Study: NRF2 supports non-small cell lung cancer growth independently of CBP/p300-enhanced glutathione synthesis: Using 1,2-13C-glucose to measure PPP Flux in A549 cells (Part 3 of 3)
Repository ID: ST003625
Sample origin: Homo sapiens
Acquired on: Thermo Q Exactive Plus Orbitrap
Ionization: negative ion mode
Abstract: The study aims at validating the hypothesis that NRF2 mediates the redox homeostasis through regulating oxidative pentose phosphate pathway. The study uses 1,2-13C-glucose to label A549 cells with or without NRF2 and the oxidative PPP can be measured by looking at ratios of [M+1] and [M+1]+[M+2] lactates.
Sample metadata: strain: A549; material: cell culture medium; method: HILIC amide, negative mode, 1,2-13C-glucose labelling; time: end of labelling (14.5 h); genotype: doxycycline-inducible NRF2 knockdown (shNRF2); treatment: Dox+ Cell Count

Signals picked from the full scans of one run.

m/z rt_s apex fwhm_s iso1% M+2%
136.990 424 4.9e5 14 - -
116.933 424 3.5e5 4 - -
125.899 424 2.0e5 5 - -
60.001 424 1.5e5 4 - -
61.019 425 1.5e5 2 - -
116.923 425 7.9e4 6 - -
137.939 425 4.1e5 73 - -
287.912 426 8.6e4 20 - -
154.940 426 8.6e4 2 - -
76.969 427 1.1e5 3 - -
217.011 427 1.1e5 2 - -
96.968 427 9.4e5 4 - -
155.063 427 1.1e5 7 - -
116.968 427 9.1e4 6 - -
116.931 428 1.6e5 2 - -
76.969 428 1.2e5 1 - -
173.030 428 7.1e4 6 - -
169.876 429 9.4e4 4 - -
61.019 429 1.5e5 5 - -
125.899 429 1.8e5 2 - -
76.969 429 1.2e5 3 - -
94.979 430 1.2e6 2 - -
116.933 430 3.8e5 2 - -
68.013 430 1.2e5 3 - -
137.026 430 1.1e5 8 - -
117.928 430 1.1e6 1 - -
125.899 430 1.6e5 2 - -
383.066 431 8.7e4 3 - -
226.950 431 7.2e4 10 - -
172.884 431 7.8e4 9 - -
116.923 431 7.3e4 2 - -
94.979 431 1.3e6 2 - -
116.933 431 3.4e5 3 - -
142.019 431 2.9e5 20 - -
154.938 431 1.1e5 8 - -
172.949 431 8.2e4 14 - -
175.953 432 6.9e4 22 - -
76.969 432 1.2e5 2 - -
125.899 433 1.9e5 4 - -
365.556 433 9.0e4 3 - -
116.933 433 4.0e5 2 - -
116.886 433 9.8e4 8 - -
134.046 434 5.4e5 44 11 -
117.928 434 1.2e6 2 - -
94.979 435 1.3e6 2 - -
125.899 435 1.7e5 2 - -
217.011 435 1.3e5 16 - -
154.940 436 7.9e4 2 - -
123.901 436 5.6e5 36 - -
155.063 436 1.1e5 5 - -
116.923 436 8.0e4 3 - -
158.988 436 7.6e4 14 - -
117.928 437 1.3e6 4 - -
76.969 437 1.4e5 3 - -
116.968 437 9.2e4 7 - -
173.030 437 7.3e4 8 - -
116.933 437 3.9e5 6 - -
137.026 437 8.3e4 4 - -
94.979 438 1.3e6 5 - -
383.066 438 8.0e4 3 - -
117.928 438 1.2e6 2 - -
134.046 439 6.2e5 6 - -
154.938 439 1.2e5 7 - -
123.901 440 5.4e5 3 - -
125.899 440 1.7e5 4 - -
117.927 440 1.3e6 1 - -
114.935 440 8.5e5 7 - -
175.042 440 8.5e4 5 - -
96.968 441 8.2e5 3 - -
116.923 441 7.9e4 6 - -
172.950 441 8.1e4 6 - -
125.899 441 2.0e5 1 - -
169.876 442 9.7e4 14 - -
116.886 442 9.1e4 7 - -
172.883 442 8.3e4 7 - -
61.001 442 7.0e4 8 - -
125.899 443 1.8e5 2 - -
96.968 443 8.3e5 6 - -
116.923 443 8.4e4 5 - -
94.979 443 1.3e6 3 - -
135.944 443 1.1e6 86 - -
172.950 443 8.1e4 2 - -
117.927 443 1.4e6 5 - -
125.899 444 2.0e5 1 - -
173.031 444 7.8e4 11 - -
116.968 444 9.1e4 2 - -
123.901 445 5.2e5 4 - -
172.950 445 7.9e4 3 - -
116.933 445 3.8e5 2 - -
117.928 446 1.1e6 2 - -
142.019 446 2.8e5 4 - -
154.938 446 1.1e5 2 - -
134.046 446 5.8e5 14 - -
60.001 446 1.3e5 3 - -
125.899 446 2.5e5 5 - -
154.940 447 9.9e4 3 - -
123.901 447 4.5e5 1 - -
60.019 447 2.2e5 4 - -
155.063 447 1.2e5 11 - -
117.928 448 1.2e6 2 - -
